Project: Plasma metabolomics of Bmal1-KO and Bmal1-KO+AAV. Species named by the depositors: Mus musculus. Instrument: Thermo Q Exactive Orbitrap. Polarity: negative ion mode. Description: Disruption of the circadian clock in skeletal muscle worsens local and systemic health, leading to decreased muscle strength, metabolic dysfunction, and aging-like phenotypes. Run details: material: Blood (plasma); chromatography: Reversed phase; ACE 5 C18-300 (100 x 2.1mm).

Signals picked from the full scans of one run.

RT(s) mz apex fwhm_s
142 130.087 9.3e6 5
142 198.074 2.3e6 5
144 188.056 1.6e6 4
145 133.050 9.8e5 3
146 130.051 5.9e6 4
147 147.030 9.9e5 4
147 229.069 1.8e6 3
147 121.044 9.0e6 3
147 103.040 4.6e7 4
147 160.998 9.1e5 1
150 257.027 8.2e6 4
150 117.019 1.2e8 4
150 73.029 4.3e6 5
150 185.006 9.8e5 6
150 99.008 1.7e6 4
152 243.048 2.1e6 7
153 229.069 2.6e6 3
154 181.036 8.9e5 4
154 171.027 3.5e6 4
154 215.032 1.6e6 1
154 160.998 1.1e6 1
158 393.102 1.4e6 5
158 371.120 6.4e6 3
158 141.067 2.1e6 5
158 185.056 8.9e7 4
158 253.044 4.2e6 6
159 88.988 4.2e6 281
161 173.009 2.0e6 4
161 219.989 8.9e5 3
161 129.019 9.2e5 6
161 130.087 1.2e7 7
163 198.074 3.2e6 9
164 189.040 9.9e6 5
171 188.002 7.1e6 5
185 333.093 2.2e6 4
186 243.062 2.9e7 4
186 289.067 1.1e7 4
186 311.049 1.8e6 4
186 174.956 1.1e6 24
187 92.927 8.3e6 1
187 94.925 5.4e6 1
187 279.038 4.2e6 5
187 179.056 3.7e6 1
187 225.061 1.3e6 1
187 108.902 1.3e6 1
187 343.994 1.1e6 1
187 150.886 9.5e5 1
187 110.899 9.2e5 1
187 152.883 9.1e5 1
187 102.956 3.0e6 1
187 104.953 1.0e6 1
191 285.061 2.6e6 5
196 161.045 1.9e6 6
197 115.040 4.0e6 11
216 248.053 3.8e6 9
217 180.066 6.8e7 5
217 186.086 5.0e6 5
217 383.121 8.4e6 6
217 389.142 1.1e6 5
247 145.050 2.5e6 6
267 117.055 1.9e6 6
279 144.066 7.2e6 6
279 212.054 1.0e6 7
291 142.051 1.2e6 6
292 227.067 3.2e6 7
292 273.072 3.1e6 7
306 131.035 2.2e6 6
320 117.055 4.4e6 7
345 117.055 1.0e6 7
356 182.046 4.0e6 4
361 117.055 1.6e6 8
365 245.114 9.7e5 3
369 324.072 2.0e6 3
375 117.055 2.0e7 4
375 185.043 2.1e6 5
375 257.100 1.5e6 3
375 328.044 1.0e6 2
377 176.038 1.9e6 3
380 277.086 9.0e5 3
381 131.035 3.0e6 4
381 203.002 1.0e6 3
382 232.059 1.1e7 4
382 683.265 1.1e6 4
382 164.071 1.1e8 3
382 170.091 7.3e6 3
382 351.132 2.0e6 4
382 147.045 1.6e6 3
382 265.119 9.7e5 2
384 315.083 1.0e6 2
386 347.097 2.7e6 3
387 340.103 3.1e6 3
396 207.077 1.2e6 3
396 190.051 9.2e5 3
397 158.082 1.0e6 3
399 283.068 1.4e6 2
402 243.134 9.0e5 2
404 287.088 7.1e6 3
404 241.083 5.5e6 3
404 277.059 1.4e6 3
404 218.103 1.7e7 2
404 286.090 1.6e6 3
405 182.046 1.8e6 2
411 244.028 1.2e6 3
415 254.114 1.0e6 4
416 188.986 2.2e7 6
419 179.035 1.7e6 12
420 152.035 1.6e6 3
421 129.056 2.1e7 5
421 197.043 1.6e6 5
427 309.109 1.1e6 3
431 156.066 2.7e6 3
431 226.069 1.6e6 3
431 158.082 1.7e7 3
433 217.028 1.5e7 3
433 239.010 2.3e6 3
433 233.012 1.3e6 2
433 145.050 2.0e6 3
441 357.082 1.7e6 2
441 368.971 3.9e6 3
441 172.991 1.2e8 4
441 156.066 1.5e6 3
441 93.033 1.3e6 4
441 240.978 2.2e6 5
442 217.017 9.7e5 2
448 190.054 3.6e6 3
449 253.082 1.3e6 2
450 158.082 6.5e6 3
452 259.129 5.2e6 3
455 324.072 9.1e5 3
457 173.039 2.5e6 3
457 129.056 2.4e7 4
457 197.043 1.9e6 5
458 230.996 1.5e7 2
458 252.978 1.5e6 2
461 181.050 2.2e7 3
461 249.037 2.1e6 3
461 385.090 9.2e5 2
462 261.007 1.3e7 3
462 282.989 1.3e6 3
462 151.040 1.1e6 3
462 242.049 9.5e5 3
462 246.991 8.8e5 3
466 174.956 1.0e6 84
466 230.996 1.6e6 3
466 193.061 9.7e5 3
468 254.012 1.3e6 2
468 175.984 7.1e6 2
468 222.077 3.6e6 2
469 172.991 9.1e5 5
469 188.093 7.0e6 2
469 274.088 3.9e6 4
469 286.002 3.8e6 2
469 261.007 3.8e6 2
469 248.096 1.3e6 2
469 413.209 6.0e6 2
469 131.071 3.8e6 3
469 435.191 2.5e6 3
469 205.095 1.3e6 2
470 203.082 1.5e8 3
470 206.101 1.1e8 3
470 410.190 1.5e7 2
470 407.172 1.1e7 2
470 432.172 6.3e6 3
470 116.050 1.7e6 3
470 429.153 4.6e6 3
470 271.069 5.9e6 4
470 230.103 2.2e6 2
470 229.155 1.0e6 2
471 173.986 1.8e6 2
471 221.990 1.7e6 2
471 371.098 1.2e6 2
471 231.992 2.2e6 2
471 227.997 1.4e6 2
472 326.088 8.8e5 3
474 269.066 3.9e6 3
474 188.035 1.6e6 3
477 247.028 9.5e5 3
478 169.014 5.1e6 3
478 293.114 2.8e6 3
481 258.991 1.3e6 3
483 131.071 1.2e7 3
483 199.058 1.5e6 3
485 336.072 9.2e6 2
485 358.054 1.5e6 2
485 159.066 3.6e6 2
485 261.007 9.2e5 3
487 319.139 1.0e6 2
489 206.045 1.7e6 2
490 275.023 2.2e6 4
490 308.098 1.1e6 2
490 178.051 8.9e7 2
490 246.038 5.3e6 3
490 379.090 2.6e6 2
490 357.108 1.6e6 2
490 134.061 1.5e6 2
493 222.026 4.2e6 2
493 170.082 9.2e5 2
494 239.997 3.2e6 4
494 131.071 5.0e6 3
495 253.082 9.1e5 2
